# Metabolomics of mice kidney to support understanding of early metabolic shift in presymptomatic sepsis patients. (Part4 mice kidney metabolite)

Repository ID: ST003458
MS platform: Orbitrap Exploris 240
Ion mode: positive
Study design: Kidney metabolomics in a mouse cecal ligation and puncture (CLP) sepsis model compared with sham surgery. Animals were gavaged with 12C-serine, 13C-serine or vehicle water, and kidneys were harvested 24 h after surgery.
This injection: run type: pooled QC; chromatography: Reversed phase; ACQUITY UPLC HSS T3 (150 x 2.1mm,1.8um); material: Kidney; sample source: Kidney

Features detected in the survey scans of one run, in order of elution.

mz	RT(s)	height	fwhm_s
127.025	68	8.7e5	3
178.059	68	7.8e5	3
398.033	68	6.3e5	2
157.074	68	5.0e5	4
87.055	68	4.5e5	3
95.060	68	4.0e5	4
523.048	68	3.9e5	3
376.051	68	3.5e5	3
273.019	68	3.5e5	2
212.077	68	2.9e5	3
83.060	68	2.6e5	4
420.015	68	2.6e5	2
256.129	68	2.6e5	4
127.021	68	2.5e5	3
310.113	69	1.0e6	5
373.068	69	4.0e5	3
196.968	69	4.0e5	3
262.140	69	3.4e5	4
206.055	69	3.0e5	3
501.066	69	2.9e5	3
193.082	69	2.8e5	3
86.096	69	2.5e5	3
290.100	69	9.9e5	3
282.155	69	6.0e5	3
215.070	69	2.8e5	3
216.063	69	2.3e5	3
243.109	70	7.7e5	3
248.161	70	6.4e5	3
219.134	70	5.4e5	3
310.169	70	4.0e5	5
297.105	70	2.9e5	3
220.093	70	2.3e5	3
130.086	71	1.0e6	2
262.151	71	9.7e5	3
279.155	71	9.0e5	3
148.097	71	8.5e5	3
276.155	71	6.4e5	5
326.108	71	6.0e5	3
189.980	71	4.4e5	3
290.087	71	4.1e5	3
